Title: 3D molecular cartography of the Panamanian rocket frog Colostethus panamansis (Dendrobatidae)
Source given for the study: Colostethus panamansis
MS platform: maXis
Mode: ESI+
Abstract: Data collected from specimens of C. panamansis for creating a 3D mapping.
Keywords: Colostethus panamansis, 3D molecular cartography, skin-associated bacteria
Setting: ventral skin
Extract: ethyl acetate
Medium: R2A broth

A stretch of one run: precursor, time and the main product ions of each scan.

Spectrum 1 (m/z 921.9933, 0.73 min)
Intense [50-100%]: 922.000 | Moderate [10-50%]: 575.528 | Faint [0-10%]: 230.995, 258.037, 315.031, 347.014, 363.019, 465.016, 518.869, 572.069, 574.684, 652.015, 789.998, 790.599

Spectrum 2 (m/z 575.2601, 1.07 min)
Intense [50-100%]: 216.123, 234.135 | Moderate [10-50%]: 217.126, 232.117, 378.183, 396.187, 539.246, 557.257, 575.261 | Faint [0-10%]: 154.089, 198.112, 214.101, 235.131, 558.262

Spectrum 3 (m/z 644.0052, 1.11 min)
Intense [50-100%]: 644.011 | Moderate [10-50%]: 232.908 | Faint [0-10%]: 122.922, 164.917, 191.077, 207.052, 226.956, 244.925, 258.924, 304.901, 343.024, 369.096, 369.118, 374.838

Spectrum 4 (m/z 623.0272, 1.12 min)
Intense [50-100%]: 540.008, 623.032 | Moderate [10-50%]: 191.076, 226.952, 289.938, 393.970, 413.977, 415.974, 455.988, 475.992, 477.991, 558.020 | Faint [0-10%]: 242.927, 351.957

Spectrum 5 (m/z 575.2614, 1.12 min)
Intense [50-100%]: 216.123, 234.133 | Moderate [10-50%]: 164.922, 191.076, 207.048, 217.126, 226.950, 232.120, 232.907, 242.927, 300.896, 396.193, 557.257, 575.265

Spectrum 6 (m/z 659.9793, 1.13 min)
Intense [50-100%]: 242.926 | Moderate [10-50%]: 122.924, 124.921, 174.939, 191.077, 207.052, 223.026, 226.953, 248.881, 250.884, 258.899, 316.874, 343.022, 362.921

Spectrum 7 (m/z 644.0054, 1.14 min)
Intense [50-100%]: 644.013 | Moderate [10-50%]: 122.925, 191.077, 207.049, 226.951, 232.906, 242.927 | Faint [0-10%]: 158.964, 258.903, 300.897, 304.893, 327.051, 343.030, 378.896

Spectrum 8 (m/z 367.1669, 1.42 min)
Intense [50-100%]: 142.087, 365.104 | Moderate [10-50%]: 130.085, 186.075, 283.128 | Faint [0-10%]: 110.072, 126.051, 164.108, 220.080, 228.121, 237.123, 250.110, 331.154, 349.166

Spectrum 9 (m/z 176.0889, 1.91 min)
Intense [50-100%]: 112.075 | Moderate [10-50%]: 113.078, 130.085 | Faint [0-10%]: 110.079, 111.059, 144.072, 150.081, 158.083

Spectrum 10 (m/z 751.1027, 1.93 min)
Intense [50-100%]: 130.086, 622.030 | Moderate [10-50%]: 623.032 | Faint [0-10%]: 128.072, 131.088, 132.065, 132.087, 540.008, 655.246

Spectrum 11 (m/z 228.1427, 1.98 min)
Intense [50-100%]: 141.101, 169.095 | Moderate [10-50%]: 98.060, 99.057, 141.066, 142.102, 170.102, 228.144 | Faint [0-10%]: 112.048, 112.088, 125.067, 184.069, 194.943, 204.941

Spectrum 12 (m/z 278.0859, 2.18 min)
Intense [50-100%]: 216.122 | Moderate [10-50%]: 97.030, 180.105, 196.096, 198.111, 244.122, 262.127 | Faint [0-10%]: 130.089, 136.082, 154.087, 200.054, 217.127, 226.109, 234.138

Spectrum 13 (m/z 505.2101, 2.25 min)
Intense [50-100%]: 205.098, 235.108, 253.119, 421.169 | Moderate [10-50%]: 138.052, 156.066, 174.075, 206.099, 233.090, 236.110, 263.104, 286.142, 422.177, 451.186

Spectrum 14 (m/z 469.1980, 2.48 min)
Intense [50-100%]: 385.160 | Moderate [10-50%]: 164.105, 174.092, 176.107, 214.113, 216.121, 243.130, 307.161, 323.156, 335.166, 353.168, 386.163, 397.165, 415.168

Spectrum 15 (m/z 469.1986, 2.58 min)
Intense [50-100%]: 385.159 | Moderate [10-50%]: 164.107, 176.107, 192.103, 198.111, 216.123, 225.127, 243.130, 289.142, 335.161, 353.172, 386.160, 415.171, 416.178

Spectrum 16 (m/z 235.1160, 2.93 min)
Intense [50-100%]: 110.070, 235.119 | Moderate [10-50%]: 111.072, 123.052, 162.101, 166.059, 207.126 | Faint [0-10%]: 109.996, 120.062, 121.076, 138.064, 154.074, 217.106, 218.116

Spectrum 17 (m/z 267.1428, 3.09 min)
Intense [50-100%]: 122.071, 211.110, 267.144 | Moderate [10-50%]: 110.074, 123.077, 124.080, 138.086, 141.065, 192.134, 209.136, 210.143, 219.123, 237.135, 239.150

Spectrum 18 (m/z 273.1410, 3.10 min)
Intense [50-100%]: 144.066 | Moderate [10-50%]: 116.071, 273.143 | Faint [0-10%]: 109.022, 110.068, 127.037, 130.080, 137.025, 142.079, 145.069, 184.118, 193.013, 211.111, 212.111

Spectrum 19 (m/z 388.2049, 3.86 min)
Intense [50-100%]: 179.115, 209.128, 304.166 | Moderate [10-50%]: 125.068, 180.123, 207.113, 238.151, 352.205 | Faint [0-10%]: 155.133, 208.958, 285.875, 305.167, 316.171, 334.172

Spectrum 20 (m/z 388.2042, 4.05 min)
Intense [50-100%]: 179.119, 207.113, 209.129, 304.166 | Moderate [10-50%]: 125.070, 180.119, 181.131, 305.167, 334.176 | Faint [0-10%]: 191.120, 208.116, 227.039, 352.190, 370.197

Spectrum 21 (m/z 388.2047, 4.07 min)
Intense [50-100%]: 179.117, 207.113, 304.167 | Moderate [10-50%]: 125.071, 180.120, 209.128, 210.129, 226.156, 305.167, 334.177, 352.186 | Faint [0-10%]: 187.103, 238.155, 316.169

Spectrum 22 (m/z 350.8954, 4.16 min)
Intense [50-100%]: 270.928 | Moderate [10-50%]: 136.930, 154.946, 190.965, 234.909, 252.922 | Faint [0-10%]: 146.083, 185.089, 216.885, 232.059, 268.896, 273.140, 281.811, 288.946

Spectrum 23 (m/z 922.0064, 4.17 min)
Intense [50-100%]: 922.004 | Moderate [10-50%]: 430.859 | Faint [0-10%]: 172.099, 295.027, 332.895, 338.898, 350.893, 372.142, 388.228, 416.861, 436.840, 561.195, 614.325, 637.961

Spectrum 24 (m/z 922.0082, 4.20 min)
Intense [50-100%]: 922.017 | Moderate [10-50%]: 350.898, 430.862 | Faint [0-10%]: 136.941, 218.944, 332.890, 371.225, 383.120, 434.722, 448.873, 528.831, 529.844, 583.255, 614.240

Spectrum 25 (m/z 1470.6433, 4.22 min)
Intense [50-100%]: 196.961, 294.936, 392.916, 490.892, 686.842 | Moderate [10-50%]: 588.870, 784.824, 882.798, 980.772 | Faint [0-10%]: 198.968, 492.907, 590.879, 688.865, 880.325

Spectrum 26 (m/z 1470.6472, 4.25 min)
Intense [50-100%]: 196.960, 294.938, 392.916, 490.890, 588.869 | Moderate [10-50%]: 686.851, 784.821, 882.812 | Faint [0-10%]: 393.908, 394.915, 492.899, 590.861, 980.779, 1078.755

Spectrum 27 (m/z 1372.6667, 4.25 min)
Intense [50-100%]: 196.961, 294.940, 392.913 | Moderate [10-50%]: 490.889, 588.861, 686.823 | Faint [0-10%]: 98.987, 296.947, 367.953, 392.981, 394.920, 492.864, 727.140, 882.788

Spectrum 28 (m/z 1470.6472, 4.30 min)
Intense [50-100%]: 196.960, 294.937, 392.913, 490.895, 588.867 | Moderate [10-50%]: 686.846, 784.822, 882.796 | Faint [0-10%]: 98.985, 492.894, 786.839, 980.763, 1078.769, 1274.704

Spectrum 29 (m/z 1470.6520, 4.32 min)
Intense [50-100%]: 196.961, 294.936, 392.913, 490.888, 588.870 | Moderate [10-50%]: 394.920, 686.841, 784.823, 882.802 | Faint [0-10%]: 98.985, 198.959, 492.890, 980.758, 1078.751

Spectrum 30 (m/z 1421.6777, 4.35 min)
Intense [50-100%]: 196.961, 294.938, 392.917, 490.891, 588.869 | Moderate [10-50%]: 686.846, 784.825, 882.796, 980.776 | Faint [0-10%]: 98.985, 484.714, 492.902, 1078.751, 1176.797

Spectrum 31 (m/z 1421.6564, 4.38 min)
Intense [50-100%]: 196.961, 294.940, 392.917 | Moderate [10-50%]: 490.891, 588.869, 686.843, 784.833, 882.792 | Faint [0-10%]: 98.981, 394.915, 641.784, 786.820, 980.767, 1078.769

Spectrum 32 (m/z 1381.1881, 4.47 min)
Intense [50-100%]: 196.961, 392.913 | Moderate [10-50%]: 98.986, 294.942, 409.931, 490.891, 588.863, 605.904, 610.849, 686.848, 710.810, 784.822, 801.859 | Faint [0-10%]: 507.924

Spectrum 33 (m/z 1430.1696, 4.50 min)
Intense [50-100%]: 196.962, 294.936 | Moderate [10-50%]: 392.914, 409.943, 490.884, 490.932, 507.927, 588.861, 605.888, 610.855, 703.866, 708.821, 899.828 | Faint [0-10%]: 801.879

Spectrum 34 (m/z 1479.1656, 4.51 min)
Intense [50-100%]: 196.962, 294.938, 392.914 | Moderate [10-50%]: 414.896, 490.891, 502.001, 588.865, 605.894, 686.843, 708.828, 882.793, 904.781, 1198.703 | Faint [0-10%]: 696.655

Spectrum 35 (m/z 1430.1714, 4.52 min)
Intense [50-100%]: 196.960, 294.938, 392.915 | Moderate [10-50%]: 490.889, 507.919, 588.863, 605.899, 703.867, 899.810, 980.791 | Faint [0-10%]: 98.985, 801.849, 806.805, 1095.759

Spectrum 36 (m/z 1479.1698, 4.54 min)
Intense [50-100%]: 196.962, 294.937 | Moderate [10-50%]: 98.986, 392.917, 490.896, 588.863, 605.896, 686.846, 904.783 | Faint [0-10%]: 708.837, 801.837, 806.810, 899.811, 899.859

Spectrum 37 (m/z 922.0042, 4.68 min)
Intense [50-100%]: 922.011 | Moderate [10-50%]: 332.880, 350.887, 430.866 | Faint [0-10%]: 136.943, 234.916, 338.892, 380.717, 404.034, 416.868, 433.953, 466.236, 528.844, 530.141

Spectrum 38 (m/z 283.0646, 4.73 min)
Intense [50-100%]: 185.092 | Moderate [10-50%]: 139.086, 157.098, 185.125, 186.092, 256.938 | Faint [0-10%]: 96.052, 114.052, 140.091, 154.046, 167.077, 194.086, 205.925, 267.887

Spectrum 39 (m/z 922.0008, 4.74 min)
Intense [50-100%]: 430.861, 922.003 | Moderate [10-50%]: 350.891 | Faint [0-10%]: 142.931, 196.972, 218.932, 234.919, 283.148, 288.940, 454.876, 466.880, 473.302, 528.831, 677.984

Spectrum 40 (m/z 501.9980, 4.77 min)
Intense [50-100%]: 112.050 | Moderate [10-50%]: 113.051, 334.164, 404.019 | Faint [0-10%]: 112.087, 134.063, 180.099, 195.001, 219.131, 239.104, 306.043, 330.144, 361.778, 388.173

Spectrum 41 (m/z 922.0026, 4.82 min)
Intense [50-100%]: 922.013 | Moderate [10-50%]: 332.878, 350.885, 430.858, 445.817, 528.863 | Faint [0-10%]: 234.911, 270.938, 275.029, 300.111, 338.852, 448.876, 665.645, 865.413

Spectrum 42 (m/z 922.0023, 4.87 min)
Intense [50-100%]: 922.007 | Moderate [10-50%]: 350.891, 430.854, 445.820 | Faint [0-10%]: 136.935, 185.090, 332.877, 365.859, 368.905, 416.862, 432.257, 448.867, 611.601, 626.231

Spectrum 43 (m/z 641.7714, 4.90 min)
Intense [50-100%]: 347.847, 365.859 | Moderate [10-50%]: 152.056, 249.869, 267.881, 268.883, 285.894, 348.853, 350.860, 368.862, 445.824 | Faint [0-10%]: 252.894, 270.886, 575.256

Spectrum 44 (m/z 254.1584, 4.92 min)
Intense [50-100%]: 167.118, 195.113 | Moderate [10-50%]: 98.060, 125.074, 194.127, 196.116, 254.159 | Faint [0-10%]: 97.076, 168.118, 176.959, 220.109, 236.938

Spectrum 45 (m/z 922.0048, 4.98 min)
Intense [50-100%]: 922.007 | Moderate [10-50%]: 430.868 | Faint [0-10%]: 218.924, 235.956, 314.095, 316.931, 338.915, 350.894, 363.876, 414.883, 445.827, 448.889, 485.538, 910.740

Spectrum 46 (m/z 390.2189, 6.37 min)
Intense [50-100%]: 181.133, 209.130, 238.156, 306.179 | Moderate [10-50%]: 179.117, 207.113, 210.130, 211.142, 239.164, 304.164, 307.187, 318.173, 336.190, 388.216

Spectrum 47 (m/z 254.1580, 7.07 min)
Intense [50-100%]: 195.112 | Moderate [10-50%]: 125.071, 167.119, 196.114 | Faint [0-10%]: 98.059, 122.095, 154.073, 194.125, 237.138

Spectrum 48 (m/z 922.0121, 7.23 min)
Intense [50-100%]: 922.012 | Moderate [10-50%]: 199.103, 590.876 | Faint [0-10%]: 185.071, 228.031, 251.261, 327.104, 384.017, 482.060, 492.948, 728.755, 757.732, 819.805, 830.865

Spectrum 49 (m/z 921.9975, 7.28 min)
Intense [50-100%]: 922.011 | Moderate [10-50%]: 166.095, 869.187 | Faint [0-10%]: 120.057, 155.087, 251.164, 275.041, 372.926, 535.053, 612.805, 687.824, 705.050, 747.976, 865.070

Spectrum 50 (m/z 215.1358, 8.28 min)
Intense [50-100%]: 125.071 | Moderate [10-50%]: 107.062, 127.085, 138.102, 158.074, 173.108, 196.078, 198.098 | Faint [0-10%]: 129.103, 153.064, 174.102, 175.099, 195.077, 199.124

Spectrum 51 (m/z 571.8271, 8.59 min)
Intense [50-100%]: 187.107, 533.305 | Moderate [10-50%]: 173.093, 197.130, 203.105, 226.122, 229.114, 229.153, 231.103, 268.165, 286.141, 343.161, 346.132, 534.310

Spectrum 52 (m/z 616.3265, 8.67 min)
Intense [50-100%]: 286.138, 357.175 | Moderate [10-50%]: 143.117, 147.075, 171.112, 201.122, 217.116, 229.118, 260.159, 270.146, 287.144, 329.180, 470.261 | Faint [0-10%]: 227.099

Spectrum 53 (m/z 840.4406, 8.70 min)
Intense [50-100%]: 254.149, 592.343, 610.354 | Moderate [10-50%]: 226.156, 231.095, 323.169, 341.181, 410.237, 436.256, 454.269, 582.360, 611.363, 684.354, 840.445

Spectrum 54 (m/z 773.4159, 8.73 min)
Intense [50-100%]: 217.117, 345.158, 416.232, 444.226, 557.311 | Moderate [10-50%]: 214.117, 313.186, 330.204, 426.273, 445.234, 458.242, 529.316, 558.317, 773.418

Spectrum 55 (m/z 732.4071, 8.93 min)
Intense [50-100%]: 272.088, 290.097, 385.171, 403.181, 502.251 | Moderate [10-50%]: 199.145, 201.123, 203.066, 300.188, 357.176, 375.186, 474.253, 484.236, 601.318

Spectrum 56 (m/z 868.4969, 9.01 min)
Intense [50-100%]: 868.506 | Faint [0-10%]: 138.054, 201.091, 211.147, 215.136, 286.143, 318.131, 342.232, 432.145, 499.288, 511.253, 527.289, 625.240, 866.492

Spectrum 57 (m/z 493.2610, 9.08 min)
Intense [50-100%]: 201.123 | Moderate [10-50%]: 120.079, 166.082, 187.108, 229.119, 265.150 | Faint [0-10%]: 136.070, 141.099, 183.112, 202.121, 217.136, 230.120, 277.155, 322.145

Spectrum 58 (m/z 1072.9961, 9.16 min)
Intense [50-100%]: 263.140 | Moderate [10-50%]: 204.087, 264.151, 308.111, 348.078, 398.188, 660.316, 662.320 | Faint [0-10%]: 276.134, 377.174, 414.159, 494.281, 594.118, 761.275

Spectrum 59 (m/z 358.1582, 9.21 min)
Intense [50-100%]: 139.051, 209.057 | Moderate [10-50%]: 153.039, 157.060, 158.097, 163.089, 167.042, 181.061, 182.065, 185.053, 188.072, 211.105, 214.079, 227.068

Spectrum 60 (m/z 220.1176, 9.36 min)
Intense [50-100%]: 152.057, 164.056 | Moderate [10-50%]: 165.059 | Faint [0-10%]: 120.082, 125.044, 128.071, 137.042, 137.062, 149.082, 153.035, 153.061, 154.061, 175.086, 193.078

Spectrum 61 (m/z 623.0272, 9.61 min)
Intense [50-100%]: 540.007, 623.031 | Moderate [10-50%]: 393.969, 413.976, 415.972, 455.987, 475.992, 477.989, 558.017 | Faint [0-10%]: 269.937, 331.956, 351.959, 353.957, 541.011

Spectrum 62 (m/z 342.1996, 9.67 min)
Intense [50-100%]: 141.100, 211.109 | Moderate [10-50%]: 113.106, 159.101, 169.100, 195.036, 198.087, 211.083, 213.060, 238.024, 325.138, 327.098 | Faint [0-10%]: 173.132, 243.092

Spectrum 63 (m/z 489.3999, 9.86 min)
Intense [50-100%]: 444.352 | Moderate [10-50%]: 445.351, 446.353 | Faint [0-10%]: 102.055, 151.090, 166.087, 170.061, 202.087, 237.086, 270.122, 318.082, 338.157, 369.273, 393.207

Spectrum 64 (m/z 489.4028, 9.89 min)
Intense [50-100%]: 444.351 | Moderate [10-50%]: 445.356, 446.354, 489.402 | Faint [0-10%]: 152.098, 164.122, 174.054, 199.073, 200.098, 201.123, 235.117, 333.101, 367.182, 444.211

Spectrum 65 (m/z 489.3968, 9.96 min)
Intense [50-100%]: 444.349 | Moderate [10-50%]: 426.339, 445.359, 446.339 | Faint [0-10%]: 182.047, 213.084, 235.109, 287.073, 297.104, 298.270, 343.180, 355.182, 405.348, 412.187

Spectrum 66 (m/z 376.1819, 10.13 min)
Intense [50-100%]: 170.061 | Moderate [10-50%]: 113.033, 120.081, 141.100, 169.099, 211.107 | Faint [0-10%]: 121.085, 144.074, 149.056, 166.090, 171.060, 195.040, 199.146, 279.124

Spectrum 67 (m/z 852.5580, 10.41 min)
Intense [50-100%]: 549.493 | Moderate [10-50%]: 189.079, 209.112, 239.238, 339.152, 550.489, 551.499 | Faint [0-10%]: 142.942, 239.124, 295.122, 378.238, 404.141, 422.082, 519.243

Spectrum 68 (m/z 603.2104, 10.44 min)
Intense [50-100%]: 327.118 | Moderate [10-50%]: 178.075, 255.158, 268.092, 299.121, 317.173, 328.127, 332.976, 345.126, 347.218, 349.196, 351.226 | Faint [0-10%]: 166.072, 209.088

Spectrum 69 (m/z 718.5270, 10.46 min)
Intense [50-100%]: 577.518 | Moderate [10-50%]: 115.077, 123.117, 237.116, 298.992, 575.506, 576.508, 578.516, 579.515, 599.055 | Faint [0-10%]: 111.083, 111.128, 206.069, 368.028

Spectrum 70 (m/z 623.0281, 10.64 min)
Intense [50-100%]: 540.005, 623.032 | Moderate [10-50%]: 331.955, 393.970, 413.977, 415.972, 455.987, 475.995, 477.989, 558.018 | Faint [0-10%]: 289.941, 351.961, 457.986, 541.005

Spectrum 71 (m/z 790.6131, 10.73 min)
Intense [50-100%]: 150.054 | Moderate [10-50%]: 109.101, 135.116, 138.051, 151.058, 177.162, 342.241, 410.304, 682.550, 683.557 | Faint [0-10%]: 149.132, 190.099, 381.263, 477.445

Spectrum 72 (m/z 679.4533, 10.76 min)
Intense [50-100%]: 679.461 | Faint [0-10%]: 157.097, 170.120, 216.120, 249.095, 260.124, 270.244, 335.216, 351.209, 365.230, 367.205, 387.145, 437.179, 613.281

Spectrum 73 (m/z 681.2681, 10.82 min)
Intense [50-100%]: 681.269 | Moderate [10-50%]: 591.281, 679.461 | Faint [0-10%]: 250.178, 315.130, 335.217, 367.156, 397.148, 592.271, 622.046, 635.258, 636.265, 677.439, 678.435

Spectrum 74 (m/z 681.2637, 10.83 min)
Intense [50-100%]: 681.270 | Moderate [10-50%]: 591.277, 679.458 | Faint [0-10%]: 239.162, 249.178, 275.029, 326.132, 373.453, 437.204, 451.192, 622.038, 635.273, 677.429, 678.445

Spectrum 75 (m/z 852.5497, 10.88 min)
Intense [50-100%]: 549.487 | Moderate [10-50%]: 220.037, 550.494, 551.494 | Faint [0-10%]: 133.096, 144.998, 188.090, 209.101, 239.238, 286.066, 304.075, 396.137, 535.248, 768.520

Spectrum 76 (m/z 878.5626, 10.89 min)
Intense [50-100%]: 575.503 | Moderate [10-50%]: 576.512, 577.514 | Faint [0-10%]: 95.086, 97.102, 188.089, 264.093, 268.062, 284.104, 304.080, 549.516, 578.518, 794.530, 842.539

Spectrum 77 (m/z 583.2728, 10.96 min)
Intense [50-100%]: 583.277 | Moderate [10-50%]: 245.095, 281.112, 558.016 | Faint [0-10%]: 137.055, 152.061, 177.107, 191.104, 201.125, 246.109, 260.057, 265.118, 306.107, 374.902

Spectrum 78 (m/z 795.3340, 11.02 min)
Intense [50-100%]: 795.339 | Moderate [10-50%]: 437.194 | Faint [0-10%]: 99.080, 173.075, 235.133, 281.144, 299.024, 417.142, 451.180, 458.093, 479.200, 608.254, 705.338, 749.326

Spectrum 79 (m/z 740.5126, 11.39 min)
Intense [50-100%]: 603.534 | Moderate [10-50%]: 164.009, 265.251, 577.512, 599.505 | Faint [0-10%]: 109.098, 135.118, 137.062, 165.163, 308.298, 578.531, 601.506, 604.546, 740.518

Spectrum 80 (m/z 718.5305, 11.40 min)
Intense [50-100%]: 577.519 | Moderate [10-50%]: 578.520, 579.530 | Faint [0-10%]: 109.102, 135.116, 165.165, 239.236, 265.253, 308.291, 313.270, 339.289, 575.507

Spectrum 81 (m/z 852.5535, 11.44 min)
Intense [50-100%]: 549.486 | Moderate [10-50%]: 550.490, 551.495 | Faint [0-10%]: 95.085, 188.090, 220.038, 768.522

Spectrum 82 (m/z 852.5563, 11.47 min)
Intense [50-100%]: 549.488 | Moderate [10-50%]: 550.490, 551.500 | Faint [0-10%]: 152.066, 188.090, 220.037, 237.221, 268.054, 286.070, 304.075, 355.080, 768.514

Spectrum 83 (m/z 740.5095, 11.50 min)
Intense [50-100%]: 603.534 | Moderate [10-50%]: 164.007, 265.252, 599.500, 604.540 | Faint [0-10%]: 120.964, 149.134, 247.239, 308.288, 577.519, 578.525, 600.514, 697.479, 740.505

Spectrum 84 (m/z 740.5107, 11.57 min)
Intense [50-100%]: 603.533 | Moderate [10-50%]: 164.010, 265.251, 577.517, 599.502, 740.518 | Faint [0-10%]: 115.077, 120.966, 121.099, 149.135, 339.286, 578.524, 604.527, 697.474

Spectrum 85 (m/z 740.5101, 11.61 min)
Intense [50-100%]: 603.534 | Moderate [10-50%]: 164.008, 265.259, 599.499 | Faint [0-10%]: 109.102, 120.966, 247.241, 308.296, 577.515, 578.515, 604.541, 697.479, 698.459, 740.516

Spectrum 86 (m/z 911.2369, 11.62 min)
Intense [50-100%]: 554.008 | Moderate [10-50%]: 555.013, 911.242 | Faint [0-10%]: 103.076, 130.995, 147.102, 177.106, 186.017, 257.067, 551.505, 555.995, 642.056, 788.501, 909.422

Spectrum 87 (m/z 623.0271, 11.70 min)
Intense [50-100%]: 540.006, 623.032 | Moderate [10-50%]: 331.953, 351.961, 393.970, 413.976, 415.971, 455.988, 475.995, 477.989, 541.009, 558.018 | Faint [0-10%]: 289.944, 353.955

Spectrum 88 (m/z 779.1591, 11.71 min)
Intense [50-100%]: 554.005 | Moderate [10-50%]: 555.010, 777.531, 777.557 | Faint [0-10%]: 132.061, 133.086, 155.068, 185.162, 207.107, 274.988, 359.040, 467.159, 554.171, 556.004

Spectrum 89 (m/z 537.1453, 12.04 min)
Intense [50-100%]: 282.279, 299.064 | Moderate [10-50%]: 167.053, 223.064, 225.048, 266.998, 283.281, 285.009, 299.306, 300.064, 355.066, 356.068, 359.023, 461.268

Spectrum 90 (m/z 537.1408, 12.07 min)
Intense [50-100%]: 282.280 | Moderate [10-50%]: 281.296, 283.285, 285.011, 299.304, 355.071, 461.273 | Faint [0-10%]: 223.070, 251.136, 280.207, 285.045, 286.051, 299.056, 485.322

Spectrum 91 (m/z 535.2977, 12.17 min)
Intense [50-100%]: 282.279 | Moderate [10-50%]: 299.307, 300.310, 535.301 | Faint [0-10%]: 170.090, 245.066, 271.143, 281.294, 283.036, 283.276, 485.315, 532.399, 532.494, 533.388
